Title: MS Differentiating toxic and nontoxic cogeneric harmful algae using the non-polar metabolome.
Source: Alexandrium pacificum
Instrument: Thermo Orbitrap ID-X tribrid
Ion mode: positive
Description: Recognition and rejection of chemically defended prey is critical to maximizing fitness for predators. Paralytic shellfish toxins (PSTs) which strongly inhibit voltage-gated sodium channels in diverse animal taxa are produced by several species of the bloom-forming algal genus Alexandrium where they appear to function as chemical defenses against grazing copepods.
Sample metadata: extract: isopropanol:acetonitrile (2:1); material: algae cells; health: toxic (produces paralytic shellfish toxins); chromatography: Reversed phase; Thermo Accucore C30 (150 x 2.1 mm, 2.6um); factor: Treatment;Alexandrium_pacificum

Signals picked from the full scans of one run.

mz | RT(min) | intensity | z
952.797 | 7.04 | 1.3e6 | 1
1001.764 | 7.04 | 1.3e6 | -
928.797 | 7.04 | 1.2e6 | 1
1158.818 | 7.04 | 9.7e5 | 1
1831.381 | 7.04 | 9.0e5 | 1
1077.758 | 7.04 | 8.8e5 | -
930.619 | 7.04 | 8.6e5 | -
919.722 | 7.04 | 7.9e5 | -
1882.400 | 7.04 | 7.3e5 | 1
1005.831 | 7.04 | 7.1e5 | -
966.812 | 7.04 | 6.4e5 | 1
980.791 | 7.04 | 6.2e5 | 1
1019.789 | 7.04 | 6.1e5 | -
1858.399 | 7.04 | 6.1e5 | -
1098.818 | 7.05 | 4.4e6 | 1
1056.802 | 7.05 | 4.3e6 | 1
967.679 | 7.05 | 3.5e6 | 1
898.692 | 7.05 | 3.5e6 | 1
991.758 | 7.05 | 2.7e6 | -
1070.817 | 7.05 | 2.1e6 | 1
836.734 | 7.05 | 1.7e6 | -
990.737 | 7.05 | 1.5e6 | -
697.718 | 7.05 | 1.4e6 | 1
991.678 | 7.05 | 1.3e6 | 1
711.734 | 7.05 | 1.2e6 | -
862.749 | 7.05 | 7.9e5 | -
1907.412 | 7.05 | 7.0e5 | -
1398.937 | 7.05 | 6.6e5 | 1
980.828 | 7.05 | 6.5e5 | -
979.816 | 7.05 | 6.1e5 | -
1606.153 | 7.05 | 6.1e5 | 1
1805.364 | 7.05 | 5.5e5 | 1
1347.967 | 7.05 | 5.5e5 | 1
1391.106 | 7.05 | 5.3e5 | 1
742.635 | 7.06 | 3.1e6 | 1
882.697 | 7.06 | 2.5e6 | 1
988.796 | 7.06 | 1.1e6 | 1
768.671 | 7.06 | 5.9e5 | -
1909.419 | 7.06 | 5.4e5 | -
1418.125 | 7.06 | 5.2e5 | -
1224.865 | 7.07 | 4.3e6 | 1
772.645 | 7.07 | 9.5e5 | -
784.703 | 7.07 | 6.0e5 | -
964.797 | 7.07 | 5.6e5 | -
1050.785 | 7.08 | 4.0e6 | 1
920.770 | 7.08 | 2.8e6 | -
1056.820 | 7.08 | 2.6e6 | 1
864.706 | 7.08 | 1.8e6 | -
841.632 | 7.08 | 1.6e6 | 1
810.719 | 7.08 | 1.6e6 | -
815.675 | 7.08 | 9.8e5 | -
1030.806 | 7.08 | 8.8e5 | 1
892.739 | 7.08 | 5.3e5 | -
716.619 | 7.09 | 2.1e6 | 1
849.680 | 7.09 | 2.0e6 | 1
938.781 | 7.09 | 1.8e6 | 1
986.772 | 7.09 | 1.6e6 | -
954.812 | 7.09 | 1.4e6 | -
862.713 | 7.09 | 1.2e6 | 1
958.807 | 7.09 | 9.1e5 | -
1004.828 | 7.09 | 9.1e5 | -
918.719 | 7.09 | 8.3e5 | -
173.449 | 7.09 | 7.7e5 | -
1130.808 | 7.09 | 7.6e5 | 1
944.734 | 7.09 | 6.9e5 | 1
894.718 | 7.09 | 6.1e5 | 1
1054.844 | 7.09 | 5.9e5 | -
1018.843 | 7.09 | 5.4e5 | 1
989.720 | 7.09 | 5.1e5 | -
1155.327 | 7.10 | 1.4e6 | 1
990.797 | 7.10 | 9.7e5 | 1
932.792 | 7.10 | 8.2e5 | 1
1506.122 | 7.10 | 6.2e5 | 1
972.801 | 7.11 | 4.3e6 | 1
760.645 | 7.11 | 3.2e6 | 1
916.739 | 7.11 | 2.2e6 | 1
893.663 | 7.11 | 2.1e6 | 1
696.614 | 7.11 | 9.1e5 | 1
1232.885 | 7.11 | 5.5e5 | 1
1010.781 | 7.12 | 1.1e6 | -
960.765 | 7.12 | 1.0e6 | -
794.666 | 7.12 | 7.2e5 | -
810.637 | 7.12 | 6.3e5 | -
909.716 | 7.12 | 5.8e5 | -
1081.826 | 7.12 | 5.7e5 | -
904.760 | 7.13 | 3.9e6 | 1
950.723 | 7.13 | 2.5e6 | 1
642.603 | 7.13 | 1.8e6 | 1
1909.428 | 7.13 | 1.4e6 | 1
863.674 | 7.13 | 1.2e6 | 1
993.694 | 7.14 | 4.4e6 | 1
878.745 | 7.14 | 3.9e6 | 1
1016.770 | 7.14 | 3.3e6 | -
921.774 | 7.14 | 2.1e6 | -
854.745 | 7.14 | 1.8e6 | 1
994.786 | 7.14 | 1.0e6 | 1
881.764 | 7.14 | 1.0e6 | -
1341.079 | 7.14 | 8.8e5 | 1
1000.739 | 7.14 | 8.1e5 | 1
647.559 | 7.14 | 7.4e5 | -
942.812 | 7.14 | 6.4e5 | 1
1493.153 | 7.14 | 6.4e5 | 1
1002.812 | 7.14 | 5.7e5 | -
1014.812 | 7.14 | 5.2e5 | -
859.700 | 7.14 | 5.1e5 | -
834.719 | 7.14 | 2.6e6 | 1
949.790 | 7.14 | 2.4e6 | -
948.786 | 7.14 | 2.3e6 | -
824.677 | 7.14 | 2.3e6 | 1
976.739 | 7.14 | 1.5e6 | -
891.705 | 7.14 | 1.1e6 | -
962.781 | 7.14 | 9.9e5 | -
1807.381 | 7.14 | 6.3e5 | 1
1857.397 | 7.14 | 5.5e5 | 1
1022.802 | 7.14 | 5.4e5 | -
684.614 | 7.15 | 2.7e6 | 1
748.645 | 7.15 | 1.4e6 | 1
754.692 | 7.15 | 8.0e5 | -
1782.369 | 7.15 | 7.2e5 | 1
1833.393 | 7.15 | 6.7e5 | 1
1096.851 | 7.16 | 3.9e6 | 1
798.661 | 7.16 | 3.6e6 | 1
1070.836 | 7.16 | 2.0e6 | 1
1519.169 | 7.16 | 1.3e6 | 1
963.784 | 7.16 | 1.1e6 | -
942.755 | 7.16 | 1.0e6 | -
1729.334 | 7.16 | 8.1e5 | 1
1032.880 | 7.16 | 8.0e5 | -
986.781 | 7.16 | 7.6e5 | 1
1705.332 | 7.16 | 7.6e5 | 1
1113.878 | 7.16 | 5.5e5 | -
848.677 | 7.17 | 4.0e6 | 1
891.647 | 7.17 | 3.3e6 | 1
947.789 | 7.17 | 2.1e6 | -
982.750 | 7.17 | 1.7e6 | -
983.753 | 7.17 | 1.7e6 | 1
1033.803 | 7.17 | 1.3e6 | 1
920.734 | 7.17 | 1.3e6 | 1
934.777 | 7.17 | 1.3e6 | -
1018.864 | 7.17 | 1.2e6 | 1
1006.843 | 7.17 | 1.2e6 | 1
906.776 | 7.17 | 1.1e6 | -
868.651 | 7.17 | 9.6e5 | 1
764.656 | 7.17 | 9.1e5 | -
977.742 | 7.17 | 8.9e5 | -
882.755 | 7.17 | 8.5e5 | -
904.796 | 7.17 | 7.6e5 | -
960.735 | 7.17 | 7.2e5 | -
1601.998 | 7.17 | 7.1e5 | 1
1756.353 | 7.17 | 6.9e5 | 1
856.739 | 7.17 | 6.6e5 | 1
933.716 | 7.17 | 6.4e5 | -
868.735 | 7.17 | 6.4e5 | 1
890.724 | 7.17 | 5.5e5 | -
865.767 | 7.17 | 5.4e5 | -
865.632 | 7.18 | 2.9e6 | 1
862.749 | 7.18 | 2.9e6 | -
718.635 | 7.18 | 2.2e6 | 1
746.609 | 7.18 | 1.8e6 | 1
976.760 | 7.18 | 1.0e6 | 1
867.706 | 7.18 | 9.5e5 | 1
1456.106 | 7.18 | 8.4e5 | 1
945.610 | 7.18 | 8.2e5 | 1
1080.823 | 7.18 | 6.8e5 | -
980.791 | 7.18 | 6.7e5 | 1
893.721 | 7.18 | 6.4e5 | -
782.666 | 7.18 | 6.3e5 | -
902.722 | 7.18 | 5.6e5 | 1
961.769 | 7.18 | 5.6e5 | -
750.640 | 7.18 | 5.5e5 | -
888.765 | 7.19 | 4.0e6 | 1
928.760 | 7.19 | 3.6e6 | 1
930.812 | 7.19 | 1.1e6 | -
1393.121 | 7.19 | 1.0e6 | 1
959.732 | 7.19 | 7.2e5 | -
710.630 | 7.19 | 5.8e5 | -
838.750 | 7.20 | 3.8e6 | 1
992.770 | 7.20 | 2.5e6 | 1
864.765 | 7.20 | 1.8e6 | -
861.589 | 7.20 | 1.2e6 | 1
969.694 | 7.21 | 3.4e6 | 1
1419.138 | 7.21 | 3.2e6 | 1
865.689 | 7.21 | 1.2e6 | 1
736.645 | 7.21 | 6.4e5 | -
1961.460 | 7.21 | 5.9e5 | 1
922.771 | 7.22 | 3.5e6 | 1
1042.786 | 7.22 | 3.4e6 | 1
1445.153 | 7.22 | 2.1e6 | 1
1229.346 | 7.22 | 1.8e6 | 1
1042.769 | 7.22 | 8.2e5 | -
1070.817 | 7.22 | 7.9e5 | 1
1002.755 | 7.22 | 7.6e5 | 1
1006.865 | 7.22 | 7.5e5 | 1
1012.797 | 7.22 | 6.2e5 | -
1021.805 | 7.22 | 5.4e5 | -
913.769 | 7.23 | 2.1e6 | 1
926.724 | 7.23 | 2.1e6 | 1
992.849 | 7.23 | 1.5e6 | 1
843.648 | 7.24 | 3.3e6 | 1
866.723 | 7.24 | 2.7e6 | 1
